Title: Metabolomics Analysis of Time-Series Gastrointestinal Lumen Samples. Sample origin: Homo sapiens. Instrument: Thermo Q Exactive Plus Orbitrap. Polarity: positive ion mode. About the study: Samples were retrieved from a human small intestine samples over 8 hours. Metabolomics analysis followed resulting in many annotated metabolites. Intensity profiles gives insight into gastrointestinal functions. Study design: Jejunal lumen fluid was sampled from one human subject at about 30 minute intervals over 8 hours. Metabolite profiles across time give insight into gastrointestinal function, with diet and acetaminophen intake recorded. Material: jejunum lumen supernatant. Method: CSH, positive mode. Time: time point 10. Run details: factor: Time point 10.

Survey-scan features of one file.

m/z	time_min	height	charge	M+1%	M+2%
868.6887	7.31	3.5e5	-	-	-
846.7060	7.31	2.0e5	-	-	-
214.0680	7.31	1.5e5	-	-	-
214.1062	7.33	5.6e5	-	-	-
196.1599	7.33	1.7e5	-	-	-
214.1130	7.34	1.3e5	-	-	-
214.0328	7.34	7.3e5	1	10	-
529.4636	7.34	1.8e5	-	-	-
638.6588	7.34	1.7e5	-	-	-
694.7208	7.34	1.7e5	1	61	-
666.5694	7.34	1.6e5	1	64	-
214.9581	7.34	1.5e5	-	-	-
214.1444	7.35	4.7e5	-	-	-
214.0713	7.35	4.0e5	-	-	-
593.6005	7.37	5.0e5	1	38	-
671.5249	7.37	2.7e5	1	47	-
680.7058	7.37	1.7e5	1	57	-
626.5741	7.37	1.6e5	1	63	-
647.5037	7.37	1.4e5	-	-	-
787.6038	7.37	9.7e5	1	58	17
631.5302	7.37	6.7e5	1	43	12
288.9233	7.37	5.2e5	-	-	-
615.5825	7.37	2.8e5	-	-	-
782.6480	7.37	2.0e5	1	44	-
810.6790	7.37	1.6e5	1	64	-
131.1635	7.39	6.7e5	-	-	-
871.5775	7.43	1.0e6	1	64	-
214.1095	7.43	2.7e5	-	-	-
214.1519	7.44	3.0e5	-	-	-
196.1809	7.44	1.5e5	-	-	-
414.8700	7.44	1.4e5	-	-	-
873.5833	7.45	2.2e5	-	-	-
893.5586	7.45	1.4e5	1	75	-
214.1452	7.47	5.8e5	1	10	-
252.0468	7.47	1.7e5	-	-	-
214.0307	7.50	5.6e5	-	-	-
804.5491	7.50	2.2e5	-	-	-
214.0645	7.51	1.8e5	-	-	-
196.1807	7.52	1.6e5	-	-	-
850.6784	7.56	6.5e5	1	51	16
828.6957	7.56	1.8e5	1	63	-
142.0044	7.57	3.8e5	-	-	-
680.5851	7.57	2.1e5	1	45	-
214.1163	7.57	1.6e5	-	-	-
685.5410	7.58	1.8e5	-	-	-
832.2442	7.60	6.3e5	1	70	72
860.2556	7.60	1.4e5	-	-	-
214.1485	7.61	7.3e5	-	-	-
214.1445	7.62	4.5e5	-	-	-
579.5372	7.62	4.2e5	1	38	-
805.6350	7.62	1.9e5	-	-	-
159.0272	7.62	1.5e5	-	-	-
635.5040	7.63	5.8e5	1	39	17
142.0043	7.63	3.8e5	-	-	-
1216.0699	7.63	2.0e5	1	106	-
353.2700	7.63	1.9e5	-	-	-
213.2289	7.63	1.6e5	-	-	-
214.9576	7.63	1.6e5	-	-	-
341.3180	7.63	1.5e5	-	-	-
614.5746	7.63	6.8e5	1	38	-
642.6056	7.63	2.6e5	1	32	-
1009.8099	7.63	2.6e5	1	78	37
871.5765	7.63	2.2e5	1	54	-
698.6686	7.63	1.6e5	-	-	-
142.0043	7.66	3.2e5	-	-	-
125.1079	7.67	4.8e5	-	-	-
640.5906	7.68	6.8e5	1	44	-
668.6213	7.68	1.9e5	-	-	-
1035.8248	7.68	1.5e5	-	-	-
214.0304	7.69	5.3e5	-	-	-
661.5201	7.70	4.3e5	1	40	9
356.9108	7.70	2.8e5	-	-	-
214.1130	7.70	1.5e5	-	-	-
1036.8271	7.71	1.4e5	-	-	-
666.6060	7.72	2.2e5	1	46	-
214.0646	7.72	1.8e5	-	-	-
196.1599	7.72	1.7e5	-	-	-
131.1635	7.73	7.4e5	-	-	-
671.5617	7.73	6.0e5	1	49	8
530.8626	7.74	2.0e5	-	-	-
214.1025	7.75	1.1e6	-	-	-
281.2682	7.75	1.4e5	-	-	-
198.1964	7.76	1.5e5	-	-	-
158.0354	7.76	1.4e5	-	-	-
198.1784	7.77	1.9e5	-	-	-
214.1162	7.77	1.6e5	-	-	-
644.5975	7.78	2.0e5	-	-	-
167.1550	7.78	1.5e5	-	-	-
622.6160	7.78	1.4e5	-	-	-
252.0467	7.79	1.8e5	-	-	-
139.1235	7.81	7.3e5	-	-	-
217.1056	7.81	2.7e5	-	-	-
619.5083	7.82	6.2e5	-	-	-
369.3530	7.82	3.3e5	-	-	-
614.5532	7.82	1.8e5	1	46	-
214.0306	7.83	6.0e5	-	-	-
214.1096	7.83	2.9e5	-	-	-
198.1968	7.83	1.5e5	-	-	-
662.5441	7.83	1.4e5	-	-	-
196.1811	7.83	1.9e5	-	-	-
